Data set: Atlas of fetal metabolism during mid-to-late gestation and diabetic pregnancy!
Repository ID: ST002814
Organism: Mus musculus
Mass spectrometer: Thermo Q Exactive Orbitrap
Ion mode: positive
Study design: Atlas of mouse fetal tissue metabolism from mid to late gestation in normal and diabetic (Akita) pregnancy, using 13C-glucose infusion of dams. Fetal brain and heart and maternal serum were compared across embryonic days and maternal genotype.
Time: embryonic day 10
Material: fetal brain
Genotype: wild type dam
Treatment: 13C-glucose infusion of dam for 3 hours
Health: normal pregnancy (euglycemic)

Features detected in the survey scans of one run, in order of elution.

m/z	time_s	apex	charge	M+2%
560.0779	502	1.7e4	-	-
261.9391	502	1.7e4	-	-
275.0522	502	1.6e4	-	-
166.0973	502	1.3e4	-	-
276.1953	506	7.8e4	-	-
431.0718	506	7.4e4	-	-
260.0872	506	6.8e4	-	-
417.0902	506	4.3e4	-	-
158.0810	506	3.8e4	-	-
164.0552	506	3.5e4	-	-
282.1178	506	3.3e4	-	-
133.0794	506	2.1e4	-	-
255.0085	506	1.9e4	-	-
149.0830	506	1.8e4	-	-
290.2684	506	1.5e4	-	-
165.1133	506	1.4e4	-	-
354.2842	506	1.2e4	-	-
185.0554	506	1.2e4	-	-
177.0545	506	1.1e4	-	-
205.0817	509	1.6e5	1	-
212.0599	509	1.4e5	-	-
340.0273	509	1.0e5	-	-
212.0804	509	5.3e4	-	-
172.0717	509	4.4e4	-	-
312.0016	509	2.6e4	-	-
157.0970	509	2.0e4	-	-
192.0498	509	1.9e4	-	-
310.1123	509	1.7e4	-	-
262.0939	509	1.7e4	-	-
116.1072	509	1.7e4	-	-
284.2941	509	1.6e4	-	-
652.0513	509	1.5e4	-	-
345.0797	509	1.5e4	-	-
114.0552	509	1.0e4	-	-
151.0865	509	1.0e4	-	-
212.0842	512	1.6e5	-	-
819.1235	512	1.2e5	1	-
212.0865	512	1.2e5	-	-
325.0425	512	1.0e5	1	24
256.1650	512	9.9e4	1	-
212.1040	512	9.6e4	-	-
168.0290	512	8.9e4	-	-
630.0707	512	7.6e4	1	23
634.1131	512	7.5e4	-	-
213.0400	512	7.2e4	-	-
315.0582	512	5.6e4	-	-
212.0327	512	5.2e4	-	-
211.9624	512	5.0e4	-	-
483.0450	512	4.5e4	-	-
249.9985	512	3.6e4	-	-
317.0648	512	3.1e4	-	-
382.1997	512	3.1e4	-	-
316.0621	512	2.7e4	-	-
342.0689	512	2.5e4	-	-
180.0865	512	2.4e4	-	-
455.0751	512	2.3e4	-	-
256.2630	512	2.3e4	-	-
195.0164	512	2.2e4	-	-
191.1105	512	2.2e4	-	-
275.0383	512	2.1e4	-	-
606.1440	512	2.0e4	-	-
248.0760	512	1.8e4	-	-
138.0549	512	1.8e4	-	-
343.1229	512	1.8e4	-	-
422.0350	512	1.6e4	-	-
347.0244	512	1.4e4	-	-
233.0264	512	1.4e4	-	-
117.0661	512	1.4e4	-	-
863.0858	512	1.3e4	-	-
328.0529	512	1.3e4	-	-
148.0336	512	1.3e4	-	-
128.0706	512	1.0e4	-	-
225.1229	512	9.8e3	-	-
180.1021	512	9.7e3	-	-
290.0198	515	1.6e5	-	-
204.0864	515	1.5e5	1	13
445.0600	515	1.2e5	-	-
216.0141	515	1.1e5	-	-
215.0939	515	6.4e4	-	-
614.1080	515	5.1e4	1	-
146.0269	515	4.4e4	-	-
383.2168	515	4.3e4	-	-
841.1057	515	4.3e4	-	-
613.1041	515	3.9e4	-	-
628.1251	515	3.8e4	-	-
315.1058	515	3.2e4	-	-
519.1259	515	3.1e4	-	-
260.0528	515	2.9e4	-	-
237.9959	515	2.8e4	-	-
639.0711	515	2.7e4	-	-
228.1956	515	2.6e4	-	-
631.1349	515	2.4e4	-	-
291.0160	515	1.8e4	-	-
318.0682	515	1.8e4	-	-
348.0696	515	1.7e4	-	-
210.0607	515	1.7e4	-	-
630.1302	515	1.6e4	-	-
433.0529	515	1.5e4	-	-
382.1481	515	1.3e4	-	-
332.1847	515	1.1e4	-	-
